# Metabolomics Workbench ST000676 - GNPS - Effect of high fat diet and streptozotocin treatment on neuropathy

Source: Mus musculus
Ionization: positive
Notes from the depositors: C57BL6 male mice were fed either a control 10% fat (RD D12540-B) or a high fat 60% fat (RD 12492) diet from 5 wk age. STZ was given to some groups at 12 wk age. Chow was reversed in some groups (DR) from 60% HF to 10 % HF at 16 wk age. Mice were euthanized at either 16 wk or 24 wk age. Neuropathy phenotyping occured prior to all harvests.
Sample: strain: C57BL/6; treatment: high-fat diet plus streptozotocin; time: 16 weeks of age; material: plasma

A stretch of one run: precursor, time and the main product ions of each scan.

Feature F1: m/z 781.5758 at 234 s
#1 (764.551,62)
#2 (746.577,3)
#3 (746.542,7)
#4 (743.464,3)
#5 (722.464,2)
#6 (721.451,2)
#7 (720.123,1)
#8 (616.161,1)
#9 (498.291,48)
#10 (496.272,4)
#11 (480.279,100)
#12 (478.769,2)
#13 (464.284,29)
#14 (462.269,25)
#15 (355.260,5)
#16 (337.251,6)
#17 (184.072,8)
#18 (126.022,4)

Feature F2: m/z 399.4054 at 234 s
#1 (399.409,100)
#2 (382.364,3)
#3 (382.341,3)
#4 (382.242,3)
#5 (381.333,6)
#6 (341.356,7)
#7 (339.955,4)
#8 (338.970,10)
#9 (338.948,7)
#10 (317.117,18)
#11 (316.938,4)
#12 (301.141,4)
#13 (299.173,7)
#14 (256.959,6)
#15 (173.095,5)
#16 (129.056,3)
#17 (88.114,5)
#18 (59.062,47)

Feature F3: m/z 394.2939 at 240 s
#1 (394.298,100)
#2 (377.329,2)
#3 (377.313,4)
#4 (282.165,2)
#5 (281.162,4)
#6 (280.157,2)
#7 (263.155,1)
#8 (169.039,6)
#9 (168.033,2)
#10 (152.030,10)
#11 (151.028,27)
#12 (150.026,22)
#13 (149.021,16)
#14 (128.954,1)
#15 (116.143,4)
#16 (114.136,1)
#17 (113.129,1)
#18 (57.072,1)

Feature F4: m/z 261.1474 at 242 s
#1 (226.179,9)
#2 (201.039,17)
#3 (201.023,39)
#4 (163.072,15)
#5 (160.040,31)
#6 (160.004,73)
#7 (158.995,31)
#8 (152.110,15)
#9 (141.003,43)
#10 (139.999,72)
#11 (99.980,30)
#12 (98.974,100)
#13 (59.065,5)

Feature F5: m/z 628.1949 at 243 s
#1 (628.195,80)
#2 (611.291,28)
#3 (611.167,7)
#4 (569.369,9)
#5 (517.238,7)
#6 (445.123,28)
#7 (429.103,7)
#8 (429.087,6)
#9 (415.272,7)
#10 (371.101,100)
#11 (355.071,76)
#12 (350.347,12)
#13 (341.024,10)
#14 (297.085,11)
#15 (281.052,12)
#16 (266.994,16)
#17 (265.127,7)
#18 (223.062,23)

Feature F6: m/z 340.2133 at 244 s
#1 (340.214,100)
#2 (323.290,10)
#3 (323.226,11)
#4 (305.248,10)
#5 (298.302,2)
#6 (253.158,3)
#7 (177.130,1)
#8 (162.037,13)
#9 (149.097,2)
#10 (128.952,2)
#11 (128.055,16)
#12 (109.100,4)
#13 (102.090,9)
#14 (88.110,6)
#15 (69.073,1)
#16 (59.066,2)

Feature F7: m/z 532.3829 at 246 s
#1 (532.385,100)
#2 (515.366,11)
#3 (515.339,4)
#4 (515.317,6)
#5 (497.368,7)
#6 (473.267,5)
#7 (413.336,3)
#8 (377.299,5)
#9 (370.335,12)
#10 (353.310,11)
#11 (325.326,3)
#12 (325.303,6)
#13 (317.287,3)
#14 (307.302,3)
#15 (289.295,3)
#16 (227.200,3)
#17 (129.052,3)
#18 (119.084,3)

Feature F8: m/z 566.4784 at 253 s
#1 (566.478,100)
#2 (549.367,1)
#3 (531.412,1)
#4 (479.375,3)
#5 (419.348,2)
#6 (415.294,2)
#7 (415.268,1)
#8 (369.353,35)
#9 (309.238,1)
#10 (287.273,1)
#11 (257.230,1)
#12 (247.239,1)
#13 (229.196,1)
#14 (219.206,1)
#15 (175.142,1)
#16 (161.127,1)
#17 (147.116,2)
#18 (88.113,27)

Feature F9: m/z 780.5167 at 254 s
#1 (780.523,100)
#2 (762.504,2)
#3 (720.189,2)
#4 (618.188,2)
#5 (502.361,6)
#6 (501.353,4)
#7 (409.271,2)
#8 (393.289,6)
#9 (392.289,6)
#10 (391.287,5)
#11 (390.343,2)
#12 (389.346,7)
#13 (388.344,4)
#14 (373.324,9)
#15 (372.321,17)
#16 (371.315,10)
#17 (184.073,6)
#18 (149.022,2)

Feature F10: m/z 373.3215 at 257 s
#1 (373.319,100)
#2 (357.188,9)
#3 (356.328,6)
#4 (356.117,48)
#5 (296.910,8)
#6 (271.945,5)
#7 (270.983,22)
#8 (261.194,33)
#9 (242.175,2)
#10 (148.064,18)
#11 (131.060,7)
#12 (130.058,11)
#13 (129.056,11)
#14 (113.047,5)
#15 (112.041,5)
#16 (111.046,8)
#17 (59.061,2)
#18 (57.075,6)

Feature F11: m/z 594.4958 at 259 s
#1 (594.496,100)
#2 (577.499,1)
#3 (577.460,2)
#4 (577.412,4)
#5 (577.384,8)
#6 (487.044,1)
#7 (465.335,1)
#8 (457.020,1)
#9 (456.994,2)
#10 (453.394,1)
#11 (443.326,1)
#12 (427.279,1)
#13 (316.189,3)
#14 (301.138,1)
#15 (245.203,1)
#16 (227.199,39)
#17 (133.081,1)
#18 (119.087,4)

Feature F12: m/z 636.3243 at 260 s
#1 (636.324,15)
#2 (619.296,100)
#3 (589.285,10)
#4 (563.232,2)
#5 (533.225,1)

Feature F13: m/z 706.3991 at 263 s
#1 (706.402,100)
#2 (689.506,5)
#3 (689.435,5)
#4 (671.394,9)
#5 (660.164,4)
#6 (660.120,5)
#7 (646.339,4)
#8 (646.148,7)
#9 (616.178,6)
#10 (600.913,4)
#11 (591.577,5)
#12 (428.294,5)
#13 (428.274,5)
#14 (413.269,7)
#15 (316.183,4)
#16 (301.140,5)
#17 (184.072,6)
#18 (88.113,13)

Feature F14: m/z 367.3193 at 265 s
#1 (367.317,100)
#2 (322.315,3)
#3 (280.100,3)
#4 (199.969,1)
#5 (149.021,1)
#6 (89.115,24)
#7 (89.083,1)
#8 (88.112,78)
#9 (88.076,4)

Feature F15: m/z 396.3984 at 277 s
#1 (396.395,100)
#2 (379.359,5)
#3 (379.312,4)
#4 (378.211,2)
#5 (378.140,3)
#6 (364.337,2)
#7 (361.350,9)
#8 (355.253,3)
#9 (351.335,2)
#10 (336.337,2)
#11 (295.196,4)
#12 (239.200,2)
#13 (123.110,2)
#14 (119.029,2)
#15 (118.120,3)
#16 (118.093,3)
#17 (88.107,3)
#18 (59.063,76)

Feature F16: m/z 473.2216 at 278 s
#1 (473.222,48)
#2 (417.159,100)
#3 (387.150,1)
#4 (361.193,2)
#5 (361.097,14)
#6 (305.034,6)
#7 (229.003,6)
#8 (225.068,1)
#9 (215.083,1)
#10 (210.992,4)
#11 (165.031,6)
#12 (159.020,2)
#13 (147.116,4)
#14 (147.020,13)
#15 (129.010,1)
#16 (117.010,2)
#17 (57.072,1)

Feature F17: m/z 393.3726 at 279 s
#1 (393.375,31)
#2 (281.164,13)
#3 (280.164,11)
#4 (279.158,3)
#5 (263.157,6)
#6 (262.159,4)
#7 (261.146,3)
#8 (169.037,13)
#9 (168.037,12)
#10 (167.034,12)
#11 (151.028,51)
#12 (150.025,99)
#13 (149.022,100)
#14 (122.030,3)
#15 (113.131,6)
#16 (109.100,13)
#17 (71.086,4)
#18 (57.072,4)

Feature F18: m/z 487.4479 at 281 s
#1 (487.444,100)
#2 (469.391,20)
#3 (469.361,44)
#4 (445.371,35)
#5 (443.185,8)
#6 (427.361,8)
#7 (427.232,15)
#8 (329.245,7)
#9 (329.225,4)
#10 (209.076,7)
#11 (165.094,5)
#12 (102.124,1)
#13 (97.077,25)
#14 (88.113,3)
#15 (69.051,3)
#16 (59.062,28)

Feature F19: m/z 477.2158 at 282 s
#1 (477.219,7)
#2 (417.161,100)
#3 (361.097,36)
#4 (335.178,49)
#5 (305.034,13)
#6 (297.128,2)
#7 (279.115,23)
#8 (271.205,16)
#9 (243.173,4)
#10 (241.061,1)
#11 (223.053,13)
#12 (215.142,8)
#13 (213.165,3)
#14 (193.042,2)
#15 (159.079,2)
#16 (147.119,1)
#17 (147.018,1)
#18 (57.072,1)

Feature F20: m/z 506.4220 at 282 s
#1 (506.429,100)
#2 (489.414,13)
#3 (489.391,4)
#4 (489.318,10)
#5 (489.217,27)
#6 (471.241,4)
#7 (433.240,5)
#8 (433.178,11)
#9 (433.149,15)
#10 (407.422,3)
#11 (377.095,22)
#12 (335.175,5)
#13 (321.130,3)
#14 (321.020,7)
#15 (279.121,4)
#16 (227.200,71)
#17 (147.026,3)
#18 (88.113,28)

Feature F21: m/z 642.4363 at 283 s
#1 (642.437,8)
#2 (625.414,11)
#3 (625.324,100)
#4 (624.319,5)
#5 (621.311,3)
#6 (569.260,10)
#7 (568.258,6)
#8 (513.197,9)
#9 (512.192,9)
#10 (511.186,3)
#11 (509.186,2)
#12 (505.351,2)
#13 (487.348,2)
#14 (457.137,2)
#15 (456.128,3)
#16 (385.298,2)
#17 (337.185,1)
#18 (119.085,3)

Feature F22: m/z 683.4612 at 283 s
#1 (643.292,3)
#2 (623.318,100)
#3 (622.315,17)
#4 (621.313,4)
#5 (567.255,14)
#6 (566.253,6)
#7 (565.236,1)
#8 (511.192,16)
#9 (510.190,11)
#10 (509.188,3)
#11 (455.128,3)
#12 (454.130,3)
#13 (337.183,1)
#14 (336.179,2)
#15 (335.178,2)
#16 (280.120,1)
#17 (279.114,1)
#18 (223.053,1)

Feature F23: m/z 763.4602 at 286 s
#1 (763.455,56)
#2 (722.270,5)
#3 (721.315,4)
#4 (721.271,1)
#5 (703.308,24)
#6 (643.302,5)
#7 (621.320,2)
#8 (616.170,2)
#9 (143.154,100)
#10 (143.118,9)
#11 (142.135,1)

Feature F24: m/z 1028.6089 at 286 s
#1 (1028.620,15)
#2 (638.338,39)
#3 (621.311,100)
#4 (565.246,8)
#5 (509.185,4)
#6 (391.287,2)

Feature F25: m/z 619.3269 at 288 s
#1 (619.333,100)
#2 (602.457,29)
#3 (602.397,29)
#4 (602.352,29)
#5 (601.467,18)
#6 (565.271,28)
#7 (565.241,14)
#8 (560.168,63)
#9 (560.143,14)
#10 (559.175,21)
#11 (558.146,28)
#12 (545.170,21)
#13 (509.189,96)
#14 (507.183,20)
#15 (456.351,40)
#16 (337.162,44)
#17 (279.116,15)

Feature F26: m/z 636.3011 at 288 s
#1 (627.401,4)
#2 (621.315,100)
#3 (619.472,23)
#4 (619.446,10)
#5 (619.318,35)
#6 (619.293,99)
#7 (619.188,8)
#8 (601.477,7)
#9 (589.285,5)
#10 (565.256,4)
#11 (565.231,7)
#12 (509.182,21)
#13 (337.163,22)
#14 (335.192,5)
#15 (321.153,10)
#16 (293.107,7)
#17 (265.103,5)
#18 (219.172,6)

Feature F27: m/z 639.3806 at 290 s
#1 (623.953,3)
#2 (622.315,100)
#3 (621.313,6)
#4 (620.333,2)
#5 (566.253,34)
#6 (565.251,9)
#7 (510.191,26)
#8 (509.187,16)
#9 (454.129,10)
#10 (453.125,7)
#11 (336.183,9)
#12 (335.179,7)
#13 (280.120,5)
#14 (279.116,6)
#15 (272.211,5)
#16 (271.207,4)
#17 (224.057,3)
#18 (223.053,5)

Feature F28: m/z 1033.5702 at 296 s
#1 (1033.574,100)
#2 (643.293,51)
#3 (413.266,47)

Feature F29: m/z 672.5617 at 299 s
#1 (672.558,100)
#2 (655.534,9)
#3 (655.296,2)
#4 (637.532,5)
#5 (432.315,8)
#6 (414.297,3)
#7 (394.305,3)
#8 (389.271,73)
#9 (371.260,63)
#10 (353.248,49)
#11 (341.246,2)
#12 (335.242,6)
#13 (325.256,4)
#14 (307.247,4)
#15 (271.208,3)
#16 (254.205,2)
#17 (253.197,5)
#18 (159.116,2)

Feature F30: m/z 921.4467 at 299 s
#1 (921.448,100)
#2 (861.449,1)
#3 (643.293,88)
#4 (301.142,49)

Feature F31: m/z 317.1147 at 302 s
#1 (317.115,100)
#2 (282.250,6)
#3 (256.965,16)
#4 (254.228,1)
#5 (244.172,3)
#6 (210.932,2)
#7 (168.946,3)
#8 (128.954,6)
#9 (102.090,3)
#10 (88.114,2)
#11 (84.965,1)

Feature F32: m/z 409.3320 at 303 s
#1 (409.332,18)
#2 (392.288,85)
#3 (391.297,5)
#4 (335.251,3)
#5 (293.203,2)
#6 (280.162,9)
#7 (279.156,6)
#8 (262.155,3)
#9 (261.154,3)
#10 (177.090,4)
#11 (168.035,7)
#12 (167.034,12)
#13 (165.087,3)
#14 (150.026,52)
#15 (149.023,100)
#16 (113.130,2)
#17 (71.086,4)
#18 (57.072,3)

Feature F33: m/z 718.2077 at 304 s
#1 (718.201,25)
#2 (700.546,2)
#3 (617.183,1)
#4 (617.158,1)
#5 (616.176,100)
#6 (557.162,2)
#7 (185.075,4)
#8 (184.072,24)

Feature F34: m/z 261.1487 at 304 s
#1 (261.148,41)
#2 (202.116,6)
#3 (202.065,22)
#4 (201.032,17)
#5 (200.964,34)
#6 (184.102,11)
#7 (160.016,7)
#8 (159.999,10)
#9 (159.036,15)
#10 (158.997,40)
#11 (156.988,20)
#12 (141.018,5)
#13 (141.009,7)
#14 (99.982,28)
#15 (98.977,100)

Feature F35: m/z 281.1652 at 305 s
#1 (281.165,23)
#2 (207.093,20)
#3 (206.087,7)
#4 (205.087,5)
#5 (151.028,100)
#6 (150.988,1)
#7 (150.026,78)
#8 (149.023,54)
#9 (123.033,3)
#10 (122.031,4)
#11 (121.027,3)
#12 (93.034,2)
#13 (57.073,1)

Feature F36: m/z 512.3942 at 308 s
#1 (495.375,74)
#2 (477.358,31)
#3 (453.405,16)
#4 (452.351,21)
#5 (449.370,26)
#6 (435.362,39)
#7 (435.343,76)
#8 (421.373,40)
#9 (417.347,32)
#10 (417.326,12)
#11 (407.356,100)
#12 (391.369,26)
#13 (381.331,13)
#14 (379.355,20)
#15 (375.327,48)
#16 (373.310,13)
#17 (335.331,17)
#18 (125.057,13)

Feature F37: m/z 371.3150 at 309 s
#1 (355.203,19)
#2 (355.107,53)
#3 (354.361,29)
#4 (354.187,19)
#5 (353.331,77)
#6 (353.253,48)
#7 (268.995,25)
#8 (268.978,100)
#9 (268.263,50)
#10 (266.967,17)
#11 (255.110,16)
#12 (166.953,70)
#13 (147.065,19)
#14 (129.056,75)
#15 (111.042,24)
#16 (69.073,21)
#17 (59.073,29)
#18 (59.063,74)

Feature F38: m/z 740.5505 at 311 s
#1 (740.541,100)
#2 (723.438,1)
#3 (723.416,1)
#4 (722.553,1)
#5 (722.488,1)
#6 (681.464,2)
#7 (681.450,1)
#8 (653.459,1)
#9 (510.828,1)
#10 (413.259,2)
#11 (350.341,5)
#12 (282.282,4)
#13 (184.070,2)
#14 (88.112,7)

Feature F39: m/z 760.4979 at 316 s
#1 (743.543,24)
#2 (725.552,2)
#3 (716.480,2)
#4 (702.565,100)
#5 (701.555,6)
#6 (701.496,2)
#7 (617.179,2)
#8 (601.516,4)
#9 (482.418,2)
#10 (481.408,3)
#11 (338.288,2)
#12 (338.272,3)
#13 (337.282,3)
#14 (309.299,9)
#15 (308.293,9)
#16 (185.077,3)
#17 (184.073,32)
#18 (59.062,7)

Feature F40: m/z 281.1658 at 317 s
#1 (281.166,24)
#2 (207.091,17)
#3 (206.088,9)
#4 (205.086,6)
#5 (151.028,100)
#6 (150.026,90)
#7 (149.022,66)
#8 (123.030,2)
#9 (122.032,2)
#10 (121.027,5)

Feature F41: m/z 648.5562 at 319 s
#1 (648.558,58)
#2 (631.533,11)
#3 (631.495,3)
#4 (619.144,2)
#5 (613.464,2)
#6 (592.267,3)
#7 (509.836,13)
#8 (509.339,8)
#9 (391.289,100)
#10 (373.312,2)
#11 (373.275,86)
#12 (355.263,79)
#13 (354.126,3)
#14 (337.261,24)
#15 (319.252,2)
#16 (207.136,2)
#17 (191.141,3)
#18 (175.149,2)

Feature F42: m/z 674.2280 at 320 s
#1 (674.233,29)
#2 (639.522,4)
#3 (616.175,100)
#4 (614.181,41)
#5 (399.285,1)
#6 (391.302,4)
#7 (391.284,2)
#8 (373.279,3)
#9 (355.261,4)
#10 (345.268,1)
#11 (302.142,2)
#12 (301.144,1)

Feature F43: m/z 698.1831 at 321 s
#1 (698.182,59)
#2 (681.416,2)
#3 (681.384,5)
#4 (681.365,1)
#5 (680.561,1)
#6 (656.176,9)
#7 (656.149,2)
#8 (638.310,2)
#9 (638.159,100)
#10 (594.165,17)
#11 (550.185,2)
#12 (521.156,3)
#13 (521.134,6)
#14 (498.142,5)
#15 (367.331,1)

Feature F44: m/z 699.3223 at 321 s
#1 (699.313,2)
#2 (682.405,6)
#3 (682.377,4)
#4 (657.172,11)
#5 (640.474,3)
#6 (639.159,100)
#7 (601.531,5)
#8 (601.503,7)
#9 (595.176,13)
#10 (595.146,5)
#11 (594.171,2)
#12 (579.521,5)
#13 (522.168,3)
#14 (522.140,6)
#15 (499.148,2)
#16 (421.371,3)
#17 (309.208,2)
#18 (184.074,3)

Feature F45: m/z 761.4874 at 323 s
#1 (761.490,100)
#2 (744.462,17)
#3 (744.416,2)
#4 (743.557,2)
#5 (731.535,2)
#6 (723.540,4)
#7 (703.568,17)
#8 (702.475,2)
#9 (688.397,32)
#10 (632.335,22)
#11 (620.504,2)
#12 (614.188,3)
#13 (550.491,2)
#14 (526.288,2)
#15 (219.174,57)
#16 (184.074,4)
#17 (179.106,2)
#18 (163.113,2)

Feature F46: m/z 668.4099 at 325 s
#1 (668.414,39)
#2 (651.381,100)
#3 (623.358,3)
#4 (595.320,53)
#5 (539.254,15)
#6 (483.193,2)
#7 (365.243,2)
#8 (309.188,3)
#9 (271.209,2)
#10 (253.122,7)
#11 (251.109,2)
#12 (231.080,5)
#13 (215.142,6)
#14 (175.013,2)
#15 (163.111,1)
#16 (159.079,8)
#17 (107.048,1)
#18 (57.073,1)

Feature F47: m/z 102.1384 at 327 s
#1 (84.082,3)
#2 (74.098,2)
#3 (61.067,3)
#4 (60.082,31)
#5 (60.046,100)
#6 (58.067,2)
#7 (57.073,1)

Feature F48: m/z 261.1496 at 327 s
#1 (244.161,25)
#2 (244.148,18)
#3 (225.147,12)
#4 (201.072,17)
#5 (160.008,7)
#6 (159.994,20)
#7 (158.993,50)
#8 (141.005,26)
#9 (140.006,28)
#10 (99.980,24)
#11 (98.974,100)

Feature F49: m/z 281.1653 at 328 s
#1 (281.164,31)
#2 (207.091,20)
#3 (206.089,9)
#4 (205.085,4)
#5 (151.028,100)
#6 (150.026,86)
#7 (149.022,68)
#8 (123.034,4)
#9 (122.032,3)
#10 (121.030,4)
#11 (93.034,2)
#12 (65.039,1)

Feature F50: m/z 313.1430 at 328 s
#1 (313.141,39)
#2 (281.250,4)
#3 (271.172,3)
#4 (269.039,4)
#5 (253.134,2)
#6 (212.128,4)
#7 (205.084,35)
#8 (187.032,3)
#9 (170.085,4)
#10 (149.023,100)
#11 (142.051,2)
#12 (133.099,2)
#13 (121.030,9)
#14 (110.055,4)
#15 (105.026,3)
#16 (91.055,84)
#17 (65.039,2)
#18 (59.063,3)

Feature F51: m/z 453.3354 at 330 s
#1 (453.331,100)
#2 (436.348,3)
#3 (435.384,7)
#4 (435.359,2)
#5 (411.320,1)
#6 (354.353,1)
#7 (352.360,6)
#8 (253.168,1)
#9 (193.164,1)
#10 (187.034,21)
#11 (102.125,5)
#12 (59.061,1)

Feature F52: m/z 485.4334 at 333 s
#1 (485.431,100)
#2 (467.467,4)
#3 (467.345,18)
#4 (95.063,1)
#5 (89.116,1)
#6 (59.062,26)

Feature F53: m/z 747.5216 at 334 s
#1 (747.516,67)
#2 (742.564,1)
#3 (730.549,1)
#4 (689.555,56)
#5 (575.496,2)
#6 (489.328,1)
#7 (469.365,62)
#8 (467.868,2)
#9 (301.141,100)
#10 (184.074,10)

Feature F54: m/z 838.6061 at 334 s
#1 (838.599,38)
#2 (780.556,100)
#3 (184.073,8)

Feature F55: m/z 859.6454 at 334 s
#1 (859.638,78)
#2 (801.659,1)
#3 (777.521,1)
#4 (469.364,15)
#5 (469.323,1)
#6 (413.266,100)

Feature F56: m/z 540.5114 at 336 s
#1 (540.508,100)
#2 (523.430,12)
#3 (496.331,3)
#4 (496.305,4)
#5 (464.432,2)
#6 (453.399,4)
#7 (285.280,4)
#8 (264.275,2)
#9 (262.982,3)
#10 (88.116,7)
#11 (59.063,14)

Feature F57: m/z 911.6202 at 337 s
#1 (911.615,100)
#2 (880.519,1)
#3 (867.534,4)
#4 (853.547,1)
#5 (849.553,1)
#6 (849.521,1)
#7 (829.576,1)
#8 (827.552,1)
#9 (826.544,13)
#10 (776.502,1)
#11 (767.469,1)
#12 (767.444,1)
#13 (752.495,1)
#14 (643.485,1)
#15 (601.543,1)
#16 (517.319,1)
#17 (516.318,1)
#18 (516.295,1)

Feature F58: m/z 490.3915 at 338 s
#1 (490.395,100)
#2 (455.327,3)
#3 (432.396,3)
#4 (165.105,4)
#5 (165.090,6)
#6 (149.038,2)
#7 (149.021,5)
#8 (100.111,43)
#9 (83.085,2)
#10 (59.061,1)

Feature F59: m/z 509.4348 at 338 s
#1 (509.431,100)
#2 (465.187,4)
#3 (451.399,5)
#4 (451.375,14)
#5 (451.351,3)
#6 (449.338,3)
#7 (413.250,2)
#8 (409.334,13)
#9 (301.138,5)
#10 (301.116,2)
#11 (187.028,2)
#12 (185.086,4)
#13 (165.090,2)
#14 (119.079,2)
#15 (119.036,3)
#16 (119.028,6)
#17 (113.125,2)
#18 (59.063,22)

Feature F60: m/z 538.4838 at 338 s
#1 (538.487,100)
#2 (521.524,16)
#3 (503.399,3)
#4 (480.258,25)
#5 (451.375,51)
#6 (409.334,2)
#7 (391.337,4)
#8 (391.312,4)
#9 (335.255,2)
#10 (321.237,1)
#11 (281.055,2)
#12 (233.159,5)
#13 (219.143,1)
#14 (179.120,2)
#15 (165.092,2)
#16 (128.959,1)
#17 (88.113,26)

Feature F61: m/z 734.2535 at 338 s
#1 (674.230,19)
#2 (674.173,1)
#3 (638.177,1)
#4 (638.158,1)
#5 (616.177,100)
#6 (572.536,2)
#7 (557.162,3)
#8 (184.074,8)

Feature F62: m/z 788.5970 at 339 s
#1 (730.539,100)
#2 (599.499,3)
#3 (184.072,11)

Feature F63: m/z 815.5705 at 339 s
#1 (815.559,100)
#2 (804.564,5)
#3 (804.525,4)
#4 (802.537,1)
#5 (798.543,2)
#6 (767.438,4)
#7 (757.561,21)
#8 (756.551,2)
#9 (756.491,4)
#10 (755.520,9)
#11 (632.475,2)
#12 (626.539,1)
#13 (626.508,1)
#14 (616.185,2)
#15 (233.189,2)
#16 (219.174,9)
#17 (185.077,1)
#18 (184.071,5)

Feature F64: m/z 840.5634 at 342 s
#1 (826.542,3)
#2 (817.469,1)
#3 (804.547,7)
#4 (803.541,6)
#5 (802.535,3)
#6 (782.561,100)
#7 (781.556,13)
#8 (757.547,2)
#9 (694.478,1)
#10 (619.472,1)
#11 (185.076,2)
#12 (184.072,9)

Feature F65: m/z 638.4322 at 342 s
#1 (638.429,77)
#2 (621.309,100)
#3 (565.253,15)
#4 (509.185,20)
#5 (453.130,4)
#6 (335.177,4)
#7 (279.110,2)
#8 (271.205,2)
#9 (223.054,3)
#10 (88.112,16)

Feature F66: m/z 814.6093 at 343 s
#1 (814.607,25)
#2 (756.556,100)
#3 (184.073,11)

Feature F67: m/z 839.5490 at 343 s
#1 (802.537,2)
#2 (781.558,100)
#3 (780.554,7)
#4 (756.552,2)
#5 (185.076,1)
#6 (184.072,10)

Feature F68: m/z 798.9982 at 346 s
#1 (756.537,6)
#2 (739.575,6)
#3 (739.410,6)
#4 (550.343,5)
#5 (502.345,5)
#6 (496.342,4)
#7 (496.318,7)
#8 (392.300,11)
#9 (391.287,100)
#10 (279.179,5)
#11 (279.161,11)
#12 (261.163,5)
#13 (185.081,11)
#14 (184.074,36)
#15 (167.032,7)
#16 (149.029,11)
#17 (149.017,4)
#18 (125.005,4)

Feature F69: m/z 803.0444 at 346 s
#1 (786.533,20)
#2 (785.529,13)
#3 (779.541,1)
#4 (757.561,2)
#5 (756.564,2)
#6 (744.468,3)
#7 (743.466,2)
#8 (730.473,2)
#9 (729.469,2)
#10 (620.473,3)
#11 (619.472,2)
#12 (221.181,11)
#13 (220.178,62)
#14 (219.175,100)
#15 (204.147,1)
#16 (203.143,3)
#17 (184.073,2)

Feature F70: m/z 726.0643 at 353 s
#1 (726.060,7)
#2 (667.488,100)
#3 (666.482,67)
#4 (543.496,55)
#5 (542.490,49)
#6 (146.980,3)

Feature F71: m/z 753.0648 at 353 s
#1 (743.488,3)
#2 (743.454,9)
#3 (735.577,3)
#4 (727.583,3)
#5 (726.555,16)
#6 (725.558,100)
#7 (706.547,2)
#8 (705.592,5)
#9 (704.578,25)
#10 (703.576,69)
#11 (667.497,4)
#12 (666.484,26)
#13 (620.477,2)
#14 (619.474,16)
#15 (543.498,3)
#16 (542.513,3)
#17 (542.486,13)
#18 (184.074,44)

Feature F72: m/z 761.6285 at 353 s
#1 (761.621,30)
#2 (703.578,100)
#3 (184.073,20)

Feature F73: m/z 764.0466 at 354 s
#1 (764.051,42)
#2 (743.478,4)
#3 (743.456,5)
#4 (734.038,9)
#5 (733.543,4)
#6 (726.561,12)
#7 (725.564,36)
#8 (706.569,10)
#9 (706.533,16)
#10 (705.582,52)
#11 (704.580,84)
#12 (703.573,100)
#13 (666.476,6)
#14 (623.506,5)
#15 (579.536,11)
#16 (542.484,7)
#17 (185.076,7)
#18 (184.073,96)

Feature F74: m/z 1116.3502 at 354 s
#1 (1116.335,71)
#2 (828.534,1)
#3 (806.581,8)
#4 (805.593,3)
#5 (805.549,3)
#6 (804.552,22)
#7 (745.501,3)
#8 (726.565,15)
#9 (725.557,100)
#10 (703.579,3)
#11 (666.481,11)
#12 (621.492,1)
#13 (542.495,4)
